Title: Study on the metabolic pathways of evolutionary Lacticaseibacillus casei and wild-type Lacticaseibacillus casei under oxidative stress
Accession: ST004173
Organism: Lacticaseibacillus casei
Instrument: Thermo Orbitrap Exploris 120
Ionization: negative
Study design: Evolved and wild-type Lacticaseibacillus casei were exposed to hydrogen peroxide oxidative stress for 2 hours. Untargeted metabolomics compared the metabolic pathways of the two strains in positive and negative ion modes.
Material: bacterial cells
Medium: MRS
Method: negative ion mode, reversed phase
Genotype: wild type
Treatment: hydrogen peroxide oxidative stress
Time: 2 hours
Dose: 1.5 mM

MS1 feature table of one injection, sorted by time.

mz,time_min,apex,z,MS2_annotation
489.272,3.62,1.3e7,1,C25H37N4O6-
89.024,3.64,2.6e7,-,C3H5O3-
158.082,3.65,2.7e7,1,C7H12NO3-
551.320,3.66,6.0e6,1,
172.098,3.66,5.2e6,1,
719.372,3.67,4.6e6,1,
275.104,3.68,3.0e7,1,
230.104,3.68,4.4e6,1,
89.024,3.69,2.6e7,-,C3H5O3-
494.262,3.69,2.5e7,1,C23H36N5O7-
487.306,3.69,4.0e6,1,
75.009,3.69,3.8e6,-,
131.071,3.70,1.0e8,1,C6H11O3-
763.398,3.70,6.4e6,1,
172.098,3.71,1.3e7,1,
503.288,3.72,4.5e6,1,C26H39N4O6-
713.374,3.72,3.7e6,1,
749.352,3.72,7.3e6,1,C38H49N6O10-
807.424,3.73,8.5e6,1,
314.115,3.73,5.6e6,1,
556.315,3.74,9.2e6,1,
756.395,3.74,2.4e7,1,
566.284,3.74,5.5e6,1,C26H40N5O9-
89.024,3.75,2.6e7,-,C3H5O3-
851.450,3.75,8.7e6,1,
812.443,3.75,3.5e6,1,
202.109,3.76,1.4e7,1,C9H16NO4-
634.325,3.76,7.8e6,1,C34H44N5O7-
895.476,3.77,7.4e6,1,
89.024,3.78,2.5e7,-,C3H5O3-
494.262,3.78,6.1e6,1,C23H36N5O7-
192.067,3.78,4.4e7,1,C10H10NO3-
352.908,3.78,4.8e6,1,
939.503,3.79,4.5e6,1,
75.009,3.80,3.8e6,-,
528.283,3.80,3.5e7,1,C27H38N5O6-
819.426,3.82,1.7e7,1,
206.082,3.84,1.1e7,1,N-acetylphenylalanine; C11H13NO3 [M-H]-
612.289,3.84,9.7e6,1,C27H42N5O11-
89.024,3.85,2.4e7,-,
165.056,3.86,3.0e7,1,C9H9O3-
236.093,3.86,9.1e6,1,
289.921,3.86,4.7e6,1,
195.811,3.90,1.4e7,-,
580.205,3.90,3.7e6,1,C28H30N5O9-
89.024,3.90,2.4e7,-,C3H5O3-
197.808,3.90,1.7e7,1,
887.468,3.93,3.6e6,1,
89.024,3.96,2.3e7,-,C3H5O3-
187.098,4.00,9.6e6,1,C9H15O4-
89.024,4.02,2.2e7,-,C3H5O3-
193.051,4.10,5.7e6,1,
89.024,4.12,2.2e7,-,C3H5O3-
200.093,4.14,4.1e6,1,C9H14NO4-
89.024,4.17,2.2e7,1,C3H5O3-
253.051,4.18,1.1e8,1,
201.113,4.22,4.5e6,1,Sebacic acid; C10H18O4 [M-H]-
89.024,4.27,1.9e7,-,
243.066,4.38,9.1e6,1,
89.024,4.46,1.8e7,-,C3H5O3-
269.045,4.46,1.2e8,1,C15H9O5-
242.176,4.46,2.2e7,1,C13H24NO3-
100.934,4.46,6.1e6,-,
134.895,4.46,4.3e6,-,
116.929,4.46,1.5e7,-,
329.233,4.49,3.0e7,1,
89.024,4.52,1.6e7,-,C3H5O3-
116.929,4.53,1.7e7,-,
116.929,4.58,2.1e7,-,
100.934,4.58,1.1e7,-,
987.517,4.60,7.2e6,1,
941.512,4.60,4.0e6,1,
134.895,4.60,3.6e6,-,
116.929,4.60,2.3e7,1,
89.024,4.61,1.5e7,-,
89.024,4.64,1.5e7,-,
329.233,4.68,4.7e6,1,
453.286,4.77,4.6e6,1,
221.082,4.78,1.8e7,1,
89.024,4.93,1.3e7,-,C3H5O3-
144.924,4.93,1.1e7,-,
313.239,4.99,4.6e7,1,C18H33O4-
293.176,5.04,1.0e7,1,C17H25O4-
311.223,5.08,1.2e7,1,C18H31O4-
216.854,5.09,9.0e6,-,
329.233,5.12,4.7e6,1,C18H33O5-
227.108,5.19,4.2e6,1,C15H15O2-
134.895,5.19,5.6e6,-,
144.923,5.22,1.3e7,-,
313.238,5.25,4.8e7,1,C18H33O4-
116.929,5.30,5.2e7,-,
101.934,5.31,3.9e6,-,
101.934,5.38,3.8e6,-,
134.895,5.39,7.3e6,-,
117.929,5.40,6.1e6,1,
101.934,5.41,4.0e6,-,
101.934,5.45,4.4e6,-,
144.923,5.47,1.6e7,-,
315.254,5.50,4.3e7,1,
101.934,5.51,4.3e6,1,
